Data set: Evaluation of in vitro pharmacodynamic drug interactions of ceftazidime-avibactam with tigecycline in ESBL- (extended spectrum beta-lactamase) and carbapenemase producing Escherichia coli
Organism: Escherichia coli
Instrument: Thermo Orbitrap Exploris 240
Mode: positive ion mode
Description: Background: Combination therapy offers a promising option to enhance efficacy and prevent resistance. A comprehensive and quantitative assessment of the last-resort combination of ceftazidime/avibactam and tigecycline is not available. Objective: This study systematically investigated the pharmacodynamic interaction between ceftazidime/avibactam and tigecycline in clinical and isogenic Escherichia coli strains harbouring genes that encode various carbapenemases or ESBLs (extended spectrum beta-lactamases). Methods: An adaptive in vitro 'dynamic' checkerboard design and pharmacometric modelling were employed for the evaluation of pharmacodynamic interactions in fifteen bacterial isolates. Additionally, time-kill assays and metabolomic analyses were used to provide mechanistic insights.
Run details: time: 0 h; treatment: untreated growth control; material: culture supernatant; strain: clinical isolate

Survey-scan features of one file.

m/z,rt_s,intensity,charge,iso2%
387.2598,391,7.8e5,-,-
376.1862,392,2.3e6,1,-
521.2712,392,2.0e6,1,-
462.2321,392,1.2e6,1,-
241.1545,392,1.1e6,1,-
432.1528,392,1.0e6,-,-
598.3182,392,6.3e5,-,-
416.1789,393,1.3e6,-,-
478.2056,393,6.2e5,-,-
314.2184,394,7.0e6,-,-
199.1076,394,1.0e6,-,-
331.1973,395,3.5e6,1,-
412.1824,395,1.6e6,1,-
455.2497,395,1.2e6,1,-
353.1793,395,8.3e5,-,-
369.1533,395,8.0e5,-,-
175.1075,395,7.2e5,-,-
500.3073,395,5.9e5,-,-
316.1863,396,6.9e6,-,-
245.1606,396,1.9e6,-,-
448.2762,396,1.8e6,1,-
529.2611,396,8.4e5,-,-
214.1549,396,6.9e5,-,-
286.1758,396,6.7e6,1,-
529.2972,396,3.2e6,1,-
83.0490,396,1.4e6,-,-
518.3178,396,1.2e6,1,-
435.2810,396,7.8e5,-,-
403.2548,396,7.5e5,-,-
551.2792,396,5.9e5,-,-
421.2653,397,1.9e6,1,-
326.1683,398,2.7e6,1,-
342.1422,398,2.2e6,1,-
324.1316,398,9.3e5,-,-
74.0599,398,7.8e5,-,-
516.3020,398,7.6e5,-,-
318.2020,399,4.4e6,-,-
300.2027,399,3.8e6,1,-
359.1446,399,2.8e6,1,-
401.1552,399,2.4e6,-,-
661.3756,399,1.4e6,-,-
317.1896,399,1.2e6,-,-
245.1493,399,1.2e6,-,-
476.2235,399,1.1e6,-,-
313.1325,399,1.1e6,-,-
308.1577,399,9.6e5,-,-
445.2651,399,7.2e5,-,-
518.2340,399,7.1e5,-,-
643.3647,399,7.0e5,-,-
528.3021,399,6.2e5,-,-
396.1527,399,6.1e5,-,-
338.1682,400,1.4e6,-,-
475.2216,400,1.0e6,-,-
380.1789,400,9.1e5,-,-
73.0777,400,7.2e5,-,-
405.2241,400,6.2e5,-,-
123.1028,401,5.0e6,-,-
76.0940,401,3.2e6,-,-
156.0765,401,1.4e6,-,-
429.2704,401,1.3e6,1,-
383.2399,401,9.9e5,1,-
84.0806,401,7.4e5,-,-
181.0970,402,1.3e6,-,-
319.2053,402,8.1e5,-,-
474.2076,402,5.7e5,-,-
116.0527,403,1.5e6,-,-
178.0861,403,1.4e6,-,-
316.1973,403,6.2e5,-,-
344.1449,404,4.5e6,1,-
484.2871,404,3.5e6,1,-
459.2079,404,2.6e6,1,-
553.3336,404,2.3e6,1,-
305.1128,404,1.9e6,-,-
366.1268,404,1.0e6,-,-
350.1714,404,9.3e5,-,-
683.3711,404,9.0e5,1,-
600.3341,404,8.4e5,1,-
399.2345,404,6.8e5,-,-
198.1235,405,5.2e6,1,-
483.1689,405,9.6e5,-,-
276.2108,405,6.4e5,-,-
344.1812,405,6.3e5,-,-
443.2134,405,6.0e5,-,-
513.2665,405,5.7e5,-,-
376.1897,407,1.9e6,-,-
292.1652,408,5.2e6,1,-
260.1602,408,4.0e6,1,-
519.2529,408,3.0e6,1,-
535.2269,408,1.7e6,-,-
375.2236,408,1.2e6,-,-
282.1421,408,1.2e6,-,-
171.1127,408,1.0e6,-,-
123.0843,408,7.2e5,-,-
516.2183,408,1.2e6,-,-
274.1759,409,5.6e6,1,-
228.1453,409,5.1e6,1,-
461.2601,409,4.1e6,1,-
330.2019,409,3.3e6,1,-
200.1141,409,3.0e6,-,-
296.1578,409,1.3e6,-,-
199.1440,409,1.2e6,-,-
68.0493,409,8.6e5,-,-
131.0813,409,8.0e5,-,-
483.2425,409,6.9e5,-,-
171.1490,409,6.4e5,-,-
514.1714,409,5.9e5,-,-
286.2122,410,4.3e6,-,-
275.2075,410,4.1e6,-,-
116.0542,410,3.1e6,1,-
116.0639,410,1.6e6,-,-
116.1039,410,1.6e6,-,-
211.1053,410,7.7e5,-,-
633.3808,410,7.1e5,-,-
365.1792,411,3.2e6,-,-
381.1531,411,1.3e6,-,-
74.0784,411,1.2e6,-,-
555.3128,411,1.1e6,-,-
71.0620,411,8.0e5,-,-
373.2806,411,7.7e5,-,-
568.3086,411,6.5e5,-,-
412.1898,412,1.3e6,-,-
72.0796,412,9.0e5,-,-
142.0861,412,8.3e5,-,-
645.4166,412,7.7e5,-,-
677.3495,412,7.5e5,-,-
724.3840,412,7.2e5,-,-
570.3243,412,6.7e5,-,-
184.1330,412,5.7e5,-,-
640.3544,413,7.2e6,1,7
213.1596,413,4.9e6,1,-
398.1684,413,4.8e6,1,8
741.3993,413,4.7e6,1,16
702.4019,413,3.9e6,1,-
185.1647,413,3.3e6,-,-
475.2759,413,2.4e6,1,-
361.2094,413,1.2e6,-,-
247.1286,413,1.2e6,-,-
148.0603,413,9.1e5,-,-
561.2912,413,8.9e5,-,-
68.0494,413,8.7e5,-,-
746.4276,413,7.7e5,-,-
261.1443,413,6.4e5,-,-
287.2156,413,6.0e5,-,-
417.2339,413,5.7e5,-,-
318.1445,414,6.4e6,1,-
117.0674,414,5.7e6,-,-
572.3282,414,3.7e6,1,-
312.1664,414,1.1e6,-,-
517.2972,414,8.2e5,-,-
638.3399,414,8.0e5,-,-
182.0810,414,7.6e5,-,-
717.4019,415,6.0e6,1,-
458.1918,415,4.1e6,1,-
143.1177,415,3.1e6,-,-
592.3542,415,1.2e6,-,-
187.1076,416,3.2e6,-,-
700.3865,416,1.3e6,-,-
228.4165,416,1.2e6,-,-
739.3842,416,1.2e6,-,-
359.1935,416,8.9e5,-,-
380.1789,417,7.0e6,1,-
715.3859,417,5.4e6,1,-
346.1970,417,3.7e6,-,-
396.1530,417,2.0e6,-,-
570.3123,417,1.9e6,-,-
409.2053,417,1.8e6,1,-
388.2270,417,1.8e6,-,-
636.3267,417,1.3e6,-,-
271.1288,417,1.2e6,-,-
744.4120,417,1.1e6,-,-
399.2349,417,1.1e6,-,-
515.2817,417,1.0e6,-,-
255.1313,417,7.9e5,-,-
425.1796,417,7.6e5,-,-
240.1171,417,6.4e5,-,-
675.3346,417,6.2e5,-,-
301.1190,417,5.9e5,-,-
272.1603,419,7.3e6,1,-
240.1341,419,1.7e6,-,-
116.0536,420,2.4e6,-,-
366.1768,420,2.0e6,1,-
442.1967,420,1.5e6,1,-
451.2183,420,1.2e6,-,-
513.2372,420,9.8e5,1,-
384.1550,420,5.9e5,-,-
275.1236,420,2.1e6,-,-
507.2444,420,1.6e6,-,-
116.0542,420,1.2e6,-,-
103.0389,420,6.5e5,-,-
237.0868,421,5.5e6,1,-
195.0875,421,1.8e6,1,-
162.1168,421,7.1e5,-,-
90.0548,422,2.5e6,-,-
495.2445,422,2.0e6,1,-
400.2188,422,1.7e6,1,-
491.2528,422,9.4e5,1,-
177.1020,422,6.8e5,-,-
147.1126,422,6.7e5,-,-
431.2497,423,8.0e5,1,-
378.1691,424,5.0e6,1,5
281.1604,424,2.7e6,1,-
402.2133,424,2.0e6,1,-
246.1446,424,1.9e6,-,-
267.1337,424,1.5e6,-,-
599.3390,424,1.4e6,1,-
509.2603,424,1.2e6,-,-
217.1181,424,1.1e6,-,-
229.1427,424,5.7e5,-,-
383.2003,425,9.3e5,-,-
443.2609,425,8.0e5,-,-
317.1816,425,7.0e5,-,-
429.2339,425,6.1e5,-,-
566.2926,426,9.2e5,-,-
459.2556,426,8.6e5,1,-
339.1660,426,8.5e5,-,-
310.1759,426,7.9e5,-,-
496.2872,427,2.1e6,1,14
302.1820,427,9.5e5,-,-
470.2605,427,8.3e5,-,-
417.1797,427,6.0e5,-,-
104.0527,428,2.6e6,-,-
173.0919,428,1.3e6,-,-
477.2370,428,1.1e6,1,-
334.1968,428,6.0e5,-,-
353.1819,428,5.8e5,-,-
399.2347,429,6.7e6,1,4
272.1967,429,6.6e6,1,-
371.2286,429,2.0e6,1,-
358.1606,429,1.9e6,-,-
527.2816,429,1.4e6,-,-
489.2549,429,1.4e6,1,-
357.2129,429,1.4e6,-,-
653.3496,429,6.3e5,-,-
313.1214,430,2.6e6,1,-
463.2160,430,1.6e6,1,-
230.0921,430,1.1e6,-,-
356.1450,431,1.1e6,-,-
468.2813,431,9.7e5,1,-
189.1275,431,7.1e5,-,-
143.1177,432,3.2e6,1,-
171.1127,432,1.5e6,-,-
523.2392,432,1.4e6,-,-
321.1683,432,1.0e6,-,-
106.0497,432,6.3e5,-,-
280.1311,433,2.1e6,-,-
301.1153,433,9.8e5,-,-
622.3076,433,5.7e5,-,-
557.2599,434,5.1e6,1,10
513.2813,434,3.7e6,1,-
70.0638,434,3.5e6,-,-
220.1308,434,1.5e6,-,-
280.1297,434,9.9e5,-,-
69.7839,434,8.0e5,-,-
60.0433,434,7.8e5,-,-
580.2972,434,6.1e5,-,-
568.2968,435,1.5e6,1,-
607.3078,435,8.0e5,-,-
345.1290,435,7.3e5,-,-
60.0443,435,6.8e5,-,-
84.0806,435,5.9e5,-,-
132.0654,436,1.6e6,-,-
219.1393,436,1.4e6,-,-
350.1742,436,7.3e5,-,-
329.1816,436,7.2e6,1,-
447.2446,436,6.5e6,1,-
409.1714,436,3.9e6,-,-
471.2557,436,3.3e6,1,-
571.4169,436,2.8e6,1,-
692.3601,436,2.3e6,1,-
302.1708,436,1.1e6,1,-
74.0599,436,1.0e6,-,-
331.2085,436,9.6e5,-,-
475.2394,436,9.2e5,-,-
146.0810,436,8.9e5,-,-
626.3498,437,4.6e6,1,5
260.1603,437,1.7e6,-,-
400.2188,437,1.4e6,-,-
305.1130,437,1.1e6,-,-
276.1340,437,9.4e5,-,-
493.2378,437,8.9e5,-,-
478.2870,437,6.6e5,-,-
158.0810,437,5.7e5,-,-
190.1206,438,1.5e6,-,-
241.1156,438,1.2e6,-,-
69.0697,438,1.1e6,-,-
360.1540,438,9.0e5,-,-
174.1316,438,8.7e5,-,-
102.0548,438,7.2e5,-,-
291.1547,438,7.1e5,-,-
228.4175,438,6.8e5,-,-
849.4423,438,5.8e5,-,-
452.1902,439,4.5e6,1,8
272.1967,439,4.4e6,1,-
613.3659,439,1.8e6,1,-
404.2265,439,1.6e6,-,-
251.1136,439,1.6e6,-,-
795.4710,439,1.5e6,1,-
285.1013,439,1.2e6,-,-
189.1177,439,1.1e6,-,-
304.1687,439,9.5e5,-,-
594.3604,439,9.2e5,-,-
498.1380,439,8.1e5,-,-
827.4607,439,8.0e5,-,-
526.2864,439,7.7e5,-,-
303.2023,439,6.8e5,-,-
338.1708,440,4.3e6,1,-
383.2412,440,7.3e5,-,-
598.3072,440,7.2e5,-,-
428.2137,441,2.8e6,1,-
410.2031,441,2.0e6,-,-
173.0919,441,1.4e6,-,-
385.2191,441,9.6e5,-,-
175.0898,441,9.3e5,-,-
274.1760,441,6.9e5,-,-
384.2237,441,5.8e5,-,-
283.1261,442,3.0e6,1,-
167.0895,442,1.3e6,-,-
373.2078,442,8.9e5,-,-
521.2811,442,7.7e5,-,-
353.1817,442,6.9e5,-,-
244.1305,442,6.6e5,-,-
197.1283,443,3.6e6,1,-
330.0595,443,2.3e6,-,-
225.1232,443,1.3e6,-,-
365.1816,443,8.7e5,-,-
461.2602,443,8.0e5,-,-
454.3021,443,7.6e5,-,-
410.1749,443,7.1e5,-,-
404.1790,444,2.4e6,1,-
526.3229,444,1.8e6,1,-
594.3124,444,1.2e6,-,-
612.3343,444,1.0e6,1,-
475.2395,444,8.7e5,-,-
642.3332,444,8.5e5,-,-
499.2142,444,6.0e5,-,-
452.2134,444,5.9e5,-,-
387.1395,445,1.1e6,-,-
281.1129,445,1.0e6,-,-
106.0497,445,7.3e5,-,-
500.3550,445,7.2e5,1,-
242.1497,445,6.9e5,-,-
550.3076,445,6.3e5,-,-
506.3332,445,5.8e5,-,-
136.0755,446,4.4e6,-,-
460.3125,446,4.3e6,1,-
401.2867,446,2.3e6,1,-
440.2136,446,2.2e6,1,-
371.2286,446,1.5e6,-,-
313.1214,446,1.4e6,1,-
502.2868,446,1.0e6,-,-
332.1812,446,7.1e5,-,-
420.1529,447,4.0e6,1,-
312.1527,447,3.6e6,-,-
299.1000,447,2.7e6,-,-
509.2115,447,2.1e6,1,-
489.3027,447,1.5e6,-,-
143.0813,447,1.3e6,-,-
356.2177,447,8.1e5,-,-
425.1792,447,6.5e5,-,-
400.2075,448,3.7e6,1,-
581.3285,448,2.2e6,1,-
147.0439,448,1.8e6,1,-
166.0578,448,1.5e6,-,-
241.1157,448,1.2e6,-,-
376.1266,448,1.1e6,-,-
351.0772,448,1.1e6,-,-
219.1268,448,1.0e6,-,-
383.1002,448,1.0e6,1,-
271.1530,448,9.5e5,-,-
154.0861,448,7.4e5,-,-
396.1639,448,7.3e5,-,-
291.0740,448,6.0e5,-,-
189.1283,448,6.0e5,-,-
90.0548,449,2.9e6,-,-
366.0823,449,2.5e6,-,-
120.0654,449,2.1e6,-,-
74.0599,449,2.1e6,-,-
452.1902,449,1.8e6,1,-
219.1407,449,1.5e6,-,-
220.1307,449,1.1e6,-,-
295.0453,449,7.4e6,1,13
345.1442,449,6.8e6,1,-
513.1717,449,5.1e6,1,-
183.1126,449,4.5e6,1,-
346.1969,449,2.6e6,1,-
433.2190,449,1.8e6,1,-
265.0349,449,1.6e6,-,-
521.1171,449,1.3e6,-,-
219.1280,449,7.3e5,-,-
384.1530,449,6.1e5,-,-
507.2112,450,5.8e5,1,-
514.0751,450,5.8e5,-,-
136.0755,451,6.3e6,1,-
188.1012,451,3.0e6,-,-
123.0439,451,1.7e6,-,-
119.0490,451,1.0e6,-,-
171.0746,451,7.1e5,-,-
323.0572,452,4.5e6,1,7
259.0923,452,2.8e6,1,-
333.0845,452,2.7e6,1,-
